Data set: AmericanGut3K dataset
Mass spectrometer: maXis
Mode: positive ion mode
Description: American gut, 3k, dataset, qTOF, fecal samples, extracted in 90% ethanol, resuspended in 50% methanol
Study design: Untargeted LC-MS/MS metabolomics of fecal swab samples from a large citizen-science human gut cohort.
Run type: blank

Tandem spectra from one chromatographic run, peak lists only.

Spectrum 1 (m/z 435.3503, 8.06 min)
strong (>30%): 98.9834
medium (5-30%): 433.3041 316.1286 251.2204 251.0715 247.0120 214.9839 214.2509 213.0064 197.0117 180.9804 116.9934 99.9880 98.9526

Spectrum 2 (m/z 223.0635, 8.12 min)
strong (>30%): 223.0605 209.0108 191.0012
medium (5-30%): 217.9274 214.9818 209.1973 207.0327 200.9716 198.9805 192.9960 192.0021 190.9441 177.9562 174.9917 165.9789 156.9827 155.9695 149.1260 120.0569 97.9463

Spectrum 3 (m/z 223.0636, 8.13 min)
strong (>30%): 223.0612 207.0322 200.9707 190.9995
medium (5-30%): 209.0151 196.9682 193.9884 175.9757 165.0533 163.0364 161.1734 160.0376 153.9740 147.0640 120.9590 118.9961 114.9507 95.0835

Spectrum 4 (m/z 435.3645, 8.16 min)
strong (>30%): 98.9832
medium (5-30%): 433.7230 433.3023 419.2159 396.2931 349.1905 332.8232 316.9258 285.1763 283.0784 282.1040 279.0504 267.1696 265.1805 247.0120 230.9760 214.0097 198.9933 197.0090 194.9965 179.0020 135.0022 116.9919 103.0777

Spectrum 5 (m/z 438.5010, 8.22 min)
strong (>30%): 438.5006
medium (5-30%): 209.1895 98.9836
weak (<5%): 393.3940 393.1777 280.1298 257.1952 200.0034 167.9096 158.1254 117.0961 87.0506

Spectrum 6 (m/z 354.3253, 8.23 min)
strong (>30%): 332.3050 331.3038 313.2929
medium (5-30%): 352.4092 349.2852 344.8276 339.2778 334.1712 315.2956 314.2966 311.1693 310.3068 308.8954 295.2867 149.0990 147.0815 141.1085 132.0823 131.0859 125.0989 125.0777 121.0631 118.0745 117.0708 111.0592 93.0355 77.0045 75.0236
weak (<5%): 349.3177 311.3256 300.7748

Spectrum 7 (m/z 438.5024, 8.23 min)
strong (>30%): 438.5040
medium (5-30%): 426.2956 411.8158 398.2983 364.8967 309.2172 163.1486 139.0560 116.9949 98.9831 86.1036 85.1026
weak (<5%): 382.0420 259.1725 242.2809 241.0539

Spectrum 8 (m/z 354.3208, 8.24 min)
strong (>30%): 354.3228 331.3033
medium (5-30%): 352.1882 349.3112 338.3442 333.2991 332.3030 331.2461 324.3288 323.3510 315.2839 314.2935 313.2964 313.2276 308.8973 239.2160 216.1224 212.1994 197.0457 183.2032 166.0988 163.1143 161.0776 149.0788 147.0845 131.0907 123.0692 121.1020 118.0721 97.0974 95.0104 79.0020 77.0074 75.0266

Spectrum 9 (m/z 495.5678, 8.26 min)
strong (>30%): 495.5692
medium (5-30%): 493.5501 479.2718 424.2780 392.2472
weak (<5%): 493.9518 493.2195 492.8045 490.1692 489.1636 482.8357 481.9342 478.8366 459.4625 441.8223 418.7586 284.8193 245.0988 184.0704 123.1180 98.9834

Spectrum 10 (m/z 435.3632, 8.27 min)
strong (>30%): 98.9833
medium (5-30%): 433.3036 415.3627 382.1629 356.2462 350.2584 304.0252 283.0808 260.0894 247.0105 237.1485 228.9975 210.9862 201.9869 199.9891 198.9862 197.0130 186.0216 179.9939 116.9896 95.0862

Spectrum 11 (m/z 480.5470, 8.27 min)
strong (>30%): 480.5476
medium (5-30%): 478.5443 261.1838 235.1139 175.1329 146.9128 121.1012 87.0430

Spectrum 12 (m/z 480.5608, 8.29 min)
strong (>30%): 401.1006 297.2154 285.1243 255.2878 242.2919 213.1379 202.0337 196.9881 174.0026 87.0461 85.1024

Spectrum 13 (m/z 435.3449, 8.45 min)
strong (>30%): 98.9832
medium (5-30%): 366.7944 268.1635 249.0071 215.0068 214.0028 213.0065 198.9799 182.9735 182.1072 180.9816 116.9964
weak (<5%): 433.3064 433.2537 421.3779 367.1734 351.1760 315.1897 300.0927 299.2977 287.1492 231.0071 211.1316 197.0085 196.9702 192.9630 99.1272

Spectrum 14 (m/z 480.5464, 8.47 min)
strong (>30%): 480.5478
medium (5-30%): 478.4514 433.1971 430.0201 389.2581 381.4251 284.3442 200.2025 87.0434

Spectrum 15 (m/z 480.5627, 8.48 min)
strong (>30%): 478.3188 465.3666 437.2391 435.3438 425.1984 396.1390 333.2940 328.3510 282.2567 254.2285 243.0912 225.0785 215.1384

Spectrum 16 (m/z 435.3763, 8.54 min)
strong (>30%): 98.9830
medium (5-30%): 433.2988 267.1734 229.0037 116.9928
weak (<5%): 433.1938 433.1479 368.9870 323.0963 305.2130 301.0927 297.1621 281.1088 278.8568 269.0832 214.0086 199.9934 199.0029 198.0100 197.0104 196.9718 195.9958 157.1137 137.1344 131.0678 99.1177 99.0781 87.0429

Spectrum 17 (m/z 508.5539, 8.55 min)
strong (>30%): 508.5469
medium (5-30%): 506.5630 256.2612
weak (<5%): 504.5001 494.0849 459.2742 452.7192 391.3525 362.8183 327.2009 303.8048 301.2749 287.0294 282.3163 240.0028 166.1236 161.0155 157.1201 155.0998 149.0222 101.0542

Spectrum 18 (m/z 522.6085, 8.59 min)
strong (>30%): 520.5831 417.8083 239.0909 223.0616 162.9087
medium (5-30%): 519.3920 478.8313 381.3112 345.9761 298.0897 268.2976 206.9151 191.9083

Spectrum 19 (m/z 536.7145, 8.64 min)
strong (>30%): 283.2837 282.2798 186.1222 117.0892
medium (5-30%): 534.5950 534.5505 533.3673 520.5905 483.2792 476.3042 475.3043 373.0878 371.1182 355.0728 313.3146 311.3039 300.3034 299.3031 299.0559 284.0320 281.2862 267.0005 261.1720 256.2391 254.2509 253.2835 239.1414 225.0354 187.1249 185.1208 176.1355 166.1297 115.0669 99.0831 87.0437 81.0296

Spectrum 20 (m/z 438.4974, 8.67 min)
strong (>30%): 438.4994
medium (5-30%): 381.1736 161.1349 116.9946 98.9840
weak (<5%): 436.9308 436.3567 436.2982 423.2618 414.2727 400.3664 392.8072 362.0233 307.0966 303.0988 254.2507

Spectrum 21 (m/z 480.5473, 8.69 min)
strong (>30%): 480.5502
medium (5-30%): 477.4509 451.9841 361.1690 221.1495 213.1077 162.9088 100.0829 87.0449
weak (<5%): 477.3277 465.3325 445.4037 433.2062 382.3426 323.2101 238.8895 181.1594

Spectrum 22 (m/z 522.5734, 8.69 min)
strong (>30%): 520.5812 520.4423 495.7731 355.2289 303.2364 300.0681 291.8285 281.8287 190.9094 160.1697
medium (5-30%): 520.5190 520.3178 517.7905 491.0463 480.3823 439.8451 405.2203 322.2734 320.9174 320.1176 301.0642 285.2719 252.1520 190.8892 162.9042 147.1144 89.0569

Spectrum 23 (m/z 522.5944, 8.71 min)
strong (>30%): 522.6008
medium (5-30%): 520.5674 507.7025 285.0259 270.3098 191.8996 181.9409 163.8652 137.0123 133.0838
weak (<5%): 520.6198 520.2940 516.5287 495.8420 495.1832 486.4442 396.9767 393.2180 381.2886 299.7929 299.0649 275.8131 208.9073 185.1523 155.1789 103.0757 99.0816

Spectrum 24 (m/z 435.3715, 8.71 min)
strong (>30%): 98.9828
medium (5-30%): 433.2990 433.2361 267.1743 233.0021 116.9913
weak (<5%): 418.3069 392.0436 383.3750 381.2391 375.2833 372.7969 282.1097 268.1751 266.9517 252.1113 247.0181 243.2122 231.0206 226.1504 217.0087 214.9885 213.0065 198.9911 197.0208 170.0285 164.9845 140.0644 119.0851 117.9987 100.9903 95.0835

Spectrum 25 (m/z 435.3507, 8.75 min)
strong (>30%): 98.9828
medium (5-30%): 433.3060 433.2680 418.2151 280.7618 267.1738 247.0101 230.0010 213.0068 211.9904 197.0097 194.9958 179.9991 140.0199 116.9949
weak (<5%): 298.1049 297.1109 293.0425 249.0134 229.0067 217.0022 210.9875 198.9947 196.9739 196.9496 181.1465 180.9854 179.0074 177.1658 164.9919 100.9828 85.1003

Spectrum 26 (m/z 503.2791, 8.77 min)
strong (>30%): 503.2809
medium (5-30%): 501.3287 462.7292 458.2784 457.2201 441.0402 430.3612 393.1673 383.2495 367.7181 342.9300 286.8152 270.3153 255.1081 234.1758 208.0154 185.1507 182.9703 177.1131 152.9978 109.0997
weak (<5%): 154.9978

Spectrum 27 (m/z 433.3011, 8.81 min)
strong (>30%): 98.9846
medium (5-30%): 433.2990 431.3404 247.0037 232.9971 229.0002 216.9840 212.9994 198.9938 194.9981 180.9798 164.9831
weak (<5%): 430.3181 308.1825 293.0586 281.1118 267.1007 266.0733 247.1185 234.0255 215.9806 208.9060 199.9974 197.9739 197.0145 182.9974 179.9988 178.9996 119.0876 116.9922

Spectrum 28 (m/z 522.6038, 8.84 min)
strong (>30%): 522.5975
medium (5-30%): 520.5847 288.8466 190.9006
weak (<5%): 519.5581 519.3251 487.1779 478.5114 450.7920 358.8076 293.1006 270.3081 223.1442 210.0574 208.1339 187.8880 166.0889 156.0938

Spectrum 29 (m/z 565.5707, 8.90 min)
strong (>30%): 565.5666 310.3113 282.2782
medium (5-30%): 563.3163 562.4808 562.3367 525.3120 506.3394 497.3280 447.9783 443.8888 328.3425 327.3355 312.3211 311.3152 309.3214 299.3035 297.2457 291.2163 283.2803 281.2954 273.1821 233.1776 175.1335 163.0161 128.1039 117.0904
weak (<5%): 547.5450 448.9081 313.2998 190.9045 186.1295

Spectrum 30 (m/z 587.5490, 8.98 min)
strong (>30%): 587.5524
medium (5-30%): 531.2435 87.0434
weak (<5%): 585.6301 585.4323 584.2787 558.0084 532.0863 515.4473 504.6681 475.1815 469.1693 423.2828 408.4417 401.7728 397.3456 360.2469 349.7768 332.2097 287.0275 284.8069 282.2897 255.8982 239.1023 233.1742 207.1390 190.8956 186.1376 167.0771 166.8736 160.1057 147.0011 131.1002 117.0926 102.9979

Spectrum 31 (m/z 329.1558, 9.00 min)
strong (>30%): 329.1565
medium (5-30%): 327.1783 319.3674 311.2031 284.1537 270.2031 225.1672 219.1176 207.1180 205.0358 180.1827 101.0185

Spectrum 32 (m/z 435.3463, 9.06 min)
strong (>30%): 98.9839
medium (5-30%): 410.2686 339.1625 267.1731 265.1155 265.0605 239.1452 193.1296 127.1483 116.9942 99.9868
weak (<5%): 433.2671 433.1565 432.9256 407.0118 353.2551 317.2029 161.0969 157.1325 135.0030 99.1157

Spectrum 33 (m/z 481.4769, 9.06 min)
strong (>30%): 481.4734 282.2825 226.2165
medium (5-30%): 479.3790 479.2682 476.9037 464.4698 439.3037 421.1755 371.7998 365.0916 310.3239 299.2944 287.9882 283.1797 281.2971 280.0102 255.2489 254.2483 244.2431 243.2406 227.2195 226.2466 226.1777 225.2295 205.0981 171.0136 105.0670 87.0457

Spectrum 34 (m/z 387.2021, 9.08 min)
strong (>30%): 387.1971 385.2536
medium (5-30%): 385.1143 341.1912 339.3472 283.0366 113.0848 99.0414 87.0424
weak (<5%): 341.1126 295.1905 273.1248 242.1120 213.2089 199.1979 194.1218 153.0135 149.0450 133.0906 99.1142

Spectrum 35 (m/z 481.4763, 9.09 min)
strong (>30%): 481.4691 282.2763 226.2139 87.0427
medium (5-30%): 479.5312 479.4105 462.4192 453.4327 421.1819 395.2763 393.1886 351.1985 327.3424 315.7271 307.7987 292.2253 281.2803 256.3048 254.2348 244.2509 243.2411 242.2857 240.1773 228.2235 225.2333 198.1863 185.1386 175.1277 162.9069 161.1305 145.0866 140.0645 137.1333 135.0465

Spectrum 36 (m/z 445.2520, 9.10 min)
strong (>30%): 443.3104 443.2558 430.1055 399.2263 385.3214 353.8110 309.2386 225.0415 221.1478 184.8890 165.0925 150.0283 149.0460 149.0211 85.0988
medium (5-30%): 432.2469 429.0898 357.1951 166.9378

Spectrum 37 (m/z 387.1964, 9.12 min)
strong (>30%): 385.2561
medium (5-30%): 385.1539 385.0653 368.2417 347.8199 343.1566 342.2057 341.2032 339.3334 323.9104 321.3114 299.0634 293.0804 283.2708 282.8188 274.3130 246.1102 239.0836 235.2373 218.1631 216.9154 114.0895 113.0949

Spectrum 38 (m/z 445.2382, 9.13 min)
strong (>30%): 445.2446 443.3351
medium (5-30%): 443.2974 399.2384 384.2764 360.0229 359.0277 274.9313 249.1446 181.0887
weak (<5%): 443.4452 443.2172 442.9636 442.4079 428.2440 427.0744 402.1536 387.3517 383.2289 365.7071 361.0498 342.2042 339.8714 328.2208 307.0173 300.0820 265.2560 233.1395 226.2481 167.0256 149.0247 138.0334 104.8877 85.0997

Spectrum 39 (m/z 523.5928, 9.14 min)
strong (>30%): 523.5927 190.9013
medium (5-30%): 521.6045 521.3096 520.5963 520.3640 518.8463 517.4369 507.4171 506.2001 497.3701 495.8253 485.8342 468.8737 418.3667 417.0362 402.2564 377.1285 375.1806 345.2062 336.1160 308.7656 300.7611 299.0605 290.8303 270.3137 270.2315 243.2897 228.0323 223.0678 208.9196 191.9019 183.9433 155.1765

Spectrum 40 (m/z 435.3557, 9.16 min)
strong (>30%): 98.9837
medium (5-30%): 433.3386 267.1637 168.0734 124.0896 116.9935 85.1016
weak (<5%): 433.2975 433.2518 432.3549 420.2960 417.3333 387.3150 262.2388 239.1545 127.1471 90.9769 89.0603
